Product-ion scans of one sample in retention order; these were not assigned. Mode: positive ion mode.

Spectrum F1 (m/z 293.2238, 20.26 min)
124.0186|9.19 138.0018|11.66 164.1263|16.04 200.9781|8.44 209.1327|13.99 211.0825|14.14 221.1139|100.00 223.0647|11.85 236.1164|79.83 237.0642|15.16 250.1566|37.96 251.0920|10.64 275.1051|14.89 276.1438|13.95.

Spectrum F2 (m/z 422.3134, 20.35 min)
155.0477|9.03 195.2301|10.27 295.2934|7.98 311.1933|9.25 313.2429|16.52 331.2010|73.73 349.3018|12.94 359.3042|12.99 363.2190|100.00 377.2370|84.18 380.2180|7.77 387.2692|17.71 404.3601|39.28 405.3552|93.51.

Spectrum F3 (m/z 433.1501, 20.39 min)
215.1044|8.44 244.9947|11.44 271.1790|10.01 279.0662|25.88 320.8863|61.52 322.8294|31.91 335.0880|94.97 359.1589|10.06 376.9977|100.00 377.9647|7.79 391.1669|6.52 414.4105|8.42 415.2799|21.30 424.8016|17.59.

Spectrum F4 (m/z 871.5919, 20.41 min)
184.0720|100.00 185.0751|12.10 199.8953|3.81 203.0065|26.05 262.0791|25.56 264.9155|3.90 320.0495|4.50 418.8775|4.27 493.1480|6.32 536.0335|3.94 686.6191|4.60 768.4446|10.29 823.5121|3.90 826.9710|3.80.

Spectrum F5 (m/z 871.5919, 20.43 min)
545.3433|19.31 567.2032|21.03 568.1872|8.67 589.4150|10.74 685.7092|15.48 686.5927|100.00 768.4362|12.61 797.5120|18.48 810.4440|10.31 813.3157|8.98 827.4939|12.73 828.4606|9.12 841.5111|11.53 853.4844|40.84.

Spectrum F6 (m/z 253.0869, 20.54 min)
138.0081|15.86 165.1994|2.80 168.9522|5.79 178.2226|10.82 179.1762|3.52 193.1738|2.70 194.2319|5.74 195.0772|11.58 196.1334|49.39 197.1194|3.73 211.0436|13.94 217.2409|9.70 235.1595|100.00 236.1282|21.50.

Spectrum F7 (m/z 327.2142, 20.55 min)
98.9836|3.37 327.2144|100.00.

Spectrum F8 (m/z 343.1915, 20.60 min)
119.1007|13.07 231.2180|10.96 240.2153|12.76 243.2307|30.25 269.1226|16.19 282.2951|10.57 283.1923|69.04 284.1578|59.62 285.0464|11.35 301.1468|12.56 307.1042|14.53 325.2617|100.00 326.2284|28.96 343.1962|85.84.

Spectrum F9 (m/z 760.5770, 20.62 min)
184.0316|100.00 185.0296|2.06 281.0208|1.62 283.0555|2.08 397.2871|2.92 505.1619|3.11 547.2805|20.35 575.6320|2.00 657.3201|1.61 694.4102|1.91 700.3293|2.70 717.5732|1.82 742.4878|5.89 743.5710|18.52.

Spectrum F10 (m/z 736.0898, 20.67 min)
172.0102|17.50 183.9355|46.48 184.8689|11.04 185.9143|1.89 349.2621|4.53 407.1270|1.06 676.0292|100.00 677.0712|5.18 692.2356|1.27 718.0321|23.22 719.0510|12.98 727.9996|1.81.

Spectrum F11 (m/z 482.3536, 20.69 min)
104.1065|73.19 105.1096|13.49 106.1102|1.93 124.9990|7.81 181.0248|10.06 182.0280|3.97 183.0291|3.29 184.0720|23.86 185.0757|5.40 186.0764|3.90 240.0977|9.17 241.1011|7.40 242.1025|5.53 482.3480|100.00.

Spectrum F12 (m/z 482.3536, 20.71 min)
104.0548|100.00 105.0510|2.26 183.9718|2.02 240.0540|3.35 241.1566|2.81 242.1097|2.13 419.2424|1.85 421.4356|1.96 423.3032|3.33 437.3237|3.75 464.3244|16.39 465.3217|33.25 466.3204|2.07 482.3489|29.71.

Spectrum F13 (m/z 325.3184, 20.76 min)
233.2634|6.79 251.2284|14.27 254.2350|7.39 265.2070|19.31 265.9513|7.10 267.1608|22.16 268.2104|7.51 279.2422|6.62 280.3390|56.25 283.1229|7.86 289.2578|9.91 293.2049|9.28 307.2362|100.00 308.0925|28.78.

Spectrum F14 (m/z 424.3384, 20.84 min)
93.8689|9.80 137.0176|23.17 137.1741|13.83 146.9261|10.69 170.8311|10.98 175.9702|9.43 328.9321|11.81 350.2123|59.18 352.3727|11.22 424.3393|100.00.

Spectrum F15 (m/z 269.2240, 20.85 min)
131.0771|20.09 157.0351|36.47 171.0499|70.56 173.0935|22.88 185.0147|70.21 187.0597|35.62 199.0991|81.25 201.0580|43.14 213.1296|62.30 227.1052|40.06 233.1279|17.37 237.2431|30.57 241.1496|30.32 251.1508|100.00.

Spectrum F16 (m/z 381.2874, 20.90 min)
203.1103|5.26 204.1353|5.75 205.1343|5.80 246.1783|4.82 247.2807|7.06 269.1829|9.34 270.1479|9.89 271.1789|24.84 287.2027|22.73 288.2205|27.61 289.1818|81.88 289.8435|5.74 307.2195|5.72 363.2384|100.00.

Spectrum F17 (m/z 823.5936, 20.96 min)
361.1581|43.81 445.3901|37.75 539.3090|45.21 543.1963|43.08 649.5728|37.52 669.7007|38.44 720.3585|56.54 727.4961|43.87 763.5564|49.33 764.6605|100.00 771.6893|38.44 772.3358|35.75 800.4120|41.37 805.5543|97.71.

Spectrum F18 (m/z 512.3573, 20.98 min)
104.1065|49.00 105.1096|15.15 106.1101|2.14 124.9988|1.26 126.0897|1.17 184.0721|100.00 185.0756|35.91 186.0762|27.88 329.2934|2.32 370.3079|1.98 494.3479|9.47 512.3585|22.19.

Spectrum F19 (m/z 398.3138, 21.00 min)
100.1113|20.95 115.9230|12.55 195.1590|12.20 237.2219|27.20 251.8803|11.55 273.9427|13.80 295.2930|12.62 339.2510|100.00.

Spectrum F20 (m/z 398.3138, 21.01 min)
164.0403|7.30 184.1420|11.44 219.2118|9.08 271.8670|8.07 299.1704|100.00 300.0081|10.96 317.2421|13.23 335.2749|32.20 338.3227|27.12 339.3016|36.84 340.2603|11.48 353.3741|10.27 380.2070|77.59 381.2696|43.04.

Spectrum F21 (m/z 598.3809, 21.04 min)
184.0082|34.13 410.1743|1.61 448.3249|1.30 470.2645|1.77 477.1816|1.15 481.3474|1.18 517.5562|1.82 537.1464|1.16 538.2551|2.45 539.0978|1.26 540.6535|2.78 562.2036|3.13 580.3047|100.00 581.3694|16.52.

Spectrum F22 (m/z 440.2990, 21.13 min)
266.2822|68.90 267.2856|38.60 268.2890|100.00 284.2927|19.54 285.2958|12.87 286.2993|37.16 319.1925|1.10 364.2599|2.11 365.2620|4.37 366.2645|13.34 381.2997|1.15 422.2900|15.76 440.3002|9.33.

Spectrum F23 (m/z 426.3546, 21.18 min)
157.0012|3.53 227.0567|5.68 241.1041|8.46 247.2359|10.85 255.0815|13.38 265.1576|26.09 269.0930|16.27 283.1069|20.18 297.1304|19.16 311.1470|13.16 325.2893|4.29 367.1935|100.00 368.1136|6.97 408.3399|4.81.

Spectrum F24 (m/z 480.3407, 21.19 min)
104.0454|61.26 124.9983|5.68 180.9226|31.16 184.0189|14.28 239.9781|57.16 273.0198|5.06 339.2164|37.54 417.2780|10.10 420.2007|4.88 421.1968|8.84 422.2340|5.15 435.3133|16.75 462.2954|100.00 463.2017|6.10.

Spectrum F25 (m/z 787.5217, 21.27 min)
124.9988|0.62 184.0718|22.02 185.0754|1.66 283.2608|1.13 383.2531|1.03 426.2629|1.15 427.2596|5.53 428.2603|0.55 483.2848|2.73 501.2955|2.36 787.5238|100.00.

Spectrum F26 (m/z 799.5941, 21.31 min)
495.2251|11.55 518.4397|18.18 519.3186|76.46 614.6898|11.74 645.7572|15.67 725.5189|100.00 726.4984|24.74 738.4612|34.11 740.4978|27.76 741.4821|17.80 742.6743|13.64 764.4326|11.22 781.6992|36.06 799.5880|91.11.

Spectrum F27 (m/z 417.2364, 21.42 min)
109.1006|1.75 120.9653|12.93 176.9910|100.00 197.1888|1.56 319.1917|14.31 337.2003|2.58 337.2686|11.41 343.1906|34.06 357.2899|3.84 379.2078|2.68 387.2347|2.27 399.2259|5.68 399.3243|1.88 406.3486|1.59.

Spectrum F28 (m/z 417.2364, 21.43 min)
177.0494|56.96 305.1580|6.89 319.2397|16.06 337.2757|12.08 343.1792|51.96 353.2870|11.16 354.2081|87.64 357.1916|10.80 369.2231|51.56 372.3310|14.63 381.2268|9.89 382.2553|7.71 399.2621|100.00 400.2219|12.84.

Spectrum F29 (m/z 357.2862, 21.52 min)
245.1548|22.12 246.2343|8.46 247.1976|29.93 263.1768|26.37 264.1756|32.35 265.2066|90.82 267.2639|8.60 282.3024|7.63 283.2033|25.90 296.2513|5.26 297.1452|4.86 337.3030|5.11 339.2312|100.00 340.1600|6.36.

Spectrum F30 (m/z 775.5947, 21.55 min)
184.0562|17.13 480.1507|17.30 495.2776|36.11 593.5376|17.91 652.5513|16.96 677.4987|17.50 701.4048|100.00 702.3629|18.02 712.3018|16.55 715.3900|25.71 716.3490|34.13 717.5627|21.09 757.5479|86.82 758.4897|21.77.

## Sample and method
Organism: Mus musculus
Strain: C57BL/6J
Material: lung
Method: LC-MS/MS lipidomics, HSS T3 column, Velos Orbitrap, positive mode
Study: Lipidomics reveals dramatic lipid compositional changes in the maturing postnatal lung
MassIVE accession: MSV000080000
